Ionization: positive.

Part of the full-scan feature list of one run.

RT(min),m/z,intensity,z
11.70,262.252,9.2e0,-
11.73,529.257,8.5e1,-
11.73,110.022,4.1e1,-
11.73,633.197,3.2e1,-
11.74,140.950,7.6e0,-
11.75,113.968,4.5e1,-
11.75,184.987,3.5e1,-
11.75,241.184,8.1e0,-
11.76,130.972,2.8e1,-
11.76,282.100,9.1e0,-
11.76,331.293,9.1e0,-
11.78,100.022,9.1e0,-
11.79,101.074,1.7e1,-
11.80,165.993,2.1e1,-
11.81,497.345,3.2e1,-
11.81,112.517,2.0e1,-
11.82,108.958,6.1e0,-
11.83,100.508,3.7e1,-
11.83,101.014,5.8e0,-
11.84,112.957,1.5e1,-
11.85,581.311,1.9e1,-
11.85,632.197,1.8e1,-
11.85,333.140,1.2e1,-
11.86,158.967,6.4e1,-
11.86,635.217,3.4e1,-
11.86,183.963,7.1e0,-
11.86,651.201,2.8e1,-
11.86,650.220,2.1e1,-
11.86,145.961,1.6e1,-
11.87,619.291,7.4e1,-
11.87,101.069,1.2e1,-
11.87,108.965,7.1e0,-
11.87,504.360,6.4e0,-
11.88,130.964,2.4e1,-
11.88,112.520,1.8e1,-
11.88,654.204,5.1e0,-
11.89,110.020,4.2e1,-
11.89,115.968,3.3e1,-
11.89,151.985,6.8e0,-
11.91,597.314,1.0e2,-
11.91,102.096,6.1e0,-
11.92,113.965,4.7e1,-
11.92,542.424,2.7e1,-
11.92,596.287,1.3e1,-
11.94,496.341,1.1e2,-
11.94,523.286,4.7e1,-
11.94,143.967,4.2e1,-
11.94,128.958,4.1e1,-
11.94,144.983,1.0e1,-
11.95,677.383,2.1e1,-
11.96,154.976,3.0e1,-
11.96,156.958,8.1e0,-
11.97,111.981,1.3e1,-
11.97,498.411,5.6e1,-
11.97,117.964,2.2e1,-
11.97,437.345,1.7e1,-
11.98,528.414,1.1e2,-
11.98,467.369,5.5e1,-
11.98,115.964,2.5e1,-
11.99,423.336,1.0e2,-
11.99,111.522,4.2e1,-
11.99,112.512,2.2e1,-
12.00,113.022,2.4e1,-
12.00,100.011,1.3e1,-
12.01,441.370,5.6e1,-
12.01,186.973,4.5e1,-
12.01,534.365,2.1e1,-
12.01,578.425,9.1e0,-
12.01,245.089,9.1e0,-
12.01,656.201,4.1e0,-
12.02,113.968,4.7e1,-
12.02,331.291,1.1e1,-
12.03,336.282,1.1e2,-
12.03,380.320,8.1e1,-
12.03,616.466,2.9e1,-
12.03,125.969,1.3e1,-
12.03,283.246,1.1e1,-
12.03,530.245,7.1e0,-
12.04,352.310,5.0e1,-
12.04,144.987,1.1e1,-
12.05,468.137,7.1e0,-
12.06,113.965,5.5e1,-
12.07,291.257,8.6e1,-
12.07,459.339,7.3e1,-
12.07,139.992,6.0e1,-
12.07,100.013,1.3e1,-
12.07,306.269,1.0e1,-
12.08,141.956,5.3e1,-
12.08,112.520,2.4e1,-
12.08,145.962,1.6e1,-
12.08,108.964,1.2e1,-
12.08,112.967,1.1e1,-
12.09,434.243,5.3e1,-
12.09,865.485,2.0e1,-
12.10,410.351,9.6e1,-
12.10,441.363,5.7e1,-
12.10,184.993,4.9e1,-
12.10,143.964,3.7e1,-
12.10,117.960,1.1e1,-
12.10,114.080,8.7e0,-
